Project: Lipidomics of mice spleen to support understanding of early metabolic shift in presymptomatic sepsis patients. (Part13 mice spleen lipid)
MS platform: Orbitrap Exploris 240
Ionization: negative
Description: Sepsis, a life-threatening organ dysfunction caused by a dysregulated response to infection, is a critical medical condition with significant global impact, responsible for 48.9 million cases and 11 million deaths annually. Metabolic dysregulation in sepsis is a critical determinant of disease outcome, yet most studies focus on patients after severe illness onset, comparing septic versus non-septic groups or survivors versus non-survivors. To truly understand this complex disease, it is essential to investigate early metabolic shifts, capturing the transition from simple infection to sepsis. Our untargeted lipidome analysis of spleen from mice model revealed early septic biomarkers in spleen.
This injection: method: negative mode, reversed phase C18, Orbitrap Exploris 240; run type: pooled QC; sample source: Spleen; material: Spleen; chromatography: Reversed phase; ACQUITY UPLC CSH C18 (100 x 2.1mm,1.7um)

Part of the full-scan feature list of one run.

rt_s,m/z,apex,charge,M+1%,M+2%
785,616.224,1.4e5,1,33,-
785,1162.051,1.1e5,1,95,59
786,764.559,9.8e4,1,53,-
787,756.336,1.5e5,1,45,-
787,752.340,4.5e5,1,42,100
787,494.106,2.5e5,-,-,-
787,1118.209,1.6e5,1,50,28
787,762.369,1.4e5,1,44,67
787,749.499,1.0e5,1,34,-
788,1116.209,2.1e5,-,-,-
788,681.511,1.4e5,1,39,-
788,936.110,9.4e4,-,-,-
788,938.109,9.3e4,-,-,-
788,618.221,9.2e4,1,39,28
788,444.105,9.1e4,-,-,-
789,593.122,5.3e5,1,55,44
789,607.328,1.3e5,1,49,-
789,820.585,9.8e4,-,-,-
789,776.559,5.6e5,-,-,-
790,1202.132,3.7e5,-,-,-
790,1201.126,2.9e5,-,-,-
790,868.647,2.9e5,1,69,-
790,339.200,2.8e5,-,-,-
790,884.637,2.6e5,1,79,-
791,1216.103,4.9e5,1,86,80
791,858.622,4.2e5,-,-,-
791,201.071,3.7e5,-,-,-
791,790.596,2.6e5,-,-,-
791,1214.102,1.8e5,1,92,-
791,934.653,1.8e5,-,-,-
791,1226.146,1.7e5,1,102,-
791,1238.140,5.1e5,1,76,106
791,752.559,4.5e5,1,57,-
791,203.074,4.3e5,-,-,-
791,826.640,3.4e5,-,-,-
791,1213.256,3.2e5,1,80,78
791,1220.215,2.7e5,1,57,-
791,1144.155,2.5e5,1,58,-
791,421.226,1.9e5,-,-,-
791,953.121,1.6e5,-,-,-
791,1092.162,1.5e5,-,-,-
791,1219.216,1.5e5,-,-,-
791,298.047,1.4e5,-,-,-
792,894.156,6.8e5,-,-,-
792,874.512,4.9e5,1,44,-
792,1203.133,4.5e5,1,71,73
792,1229.204,3.3e5,-,-,-
792,937.110,2.2e5,-,-,-
792,1213.159,2.1e5,-,-,-
792,1180.201,2.1e5,1,93,-
792,1250.171,1.9e5,-,-,-
792,954.122,1.8e5,-,-,-
793,893.156,6.8e5,-,-,-
793,895.154,6.3e5,-,-,-
793,803.105,6.1e5,1,75,69
793,1117.209,5.2e5,-,-,-
793,1194.155,4.6e5,1,72,50
793,1061.138,3.3e5,-,-,-
793,1063.137,3.2e5,1,89,75
793,942.497,3.1e5,1,52,-
793,880.529,3.0e5,1,73,-
793,1211.261,2.3e5,1,111,-
793,227.495,2.2e5,-,-,-
793,859.625,1.9e5,-,-,-
793,1187.165,1.7e5,-,-,-
793,792.594,1.2e5,-,-,-
793,636.557,4.7e5,-,-,-
793,1085.221,3.3e5,1,101,83
793,1032.189,2.3e5,-,-,-
793,1232.194,2.2e5,-,-,-
793,802.512,2.1e5,-,-,-
793,626.528,2.0e5,-,-,-
793,1111.116,1.9e5,-,-,-
794,894.657,1.4e5,-,-,-
794,1001.103,1.3e5,-,-,-
794,707.526,1.1e5,-,-,-
794,991.205,2.2e5,1,81,85
794,1185.734,2.0e5,-,-,-
794,1012.131,1.6e5,-,-,-
794,1010.127,1.5e5,-,-,-
794,778.356,1.5e5,-,-,-
795,1381.855,5.2e5,1,80,-
795,662.572,4.8e5,1,40,-
795,652.544,2.8e5,1,49,-
795,679.563,1.8e5,1,43,-
795,1449.842,1.5e5,-,-,-
796,764.559,3.7e5,1,45,-
796,1088.129,2.6e5,-,-,-
796,1372.829,1.1e5,1,84,-
797,843.661,6.0e5,1,48,14
797,210.950,2.7e5,-,-,-
797,1355.841,2.4e5,1,78,41
797,494.106,1.8e5,-,-,-
797,504.135,1.7e5,-,-,-
797,494.244,1.2e5,-,-,-
797,1214.154,9.6e4,-,-,-
797,817.644,5.4e5,1,57,14
797,794.570,4.3e5,1,56,-
797,377.273,1.3e5,-,-,-
797,847.565,1.1e5,-,-,-
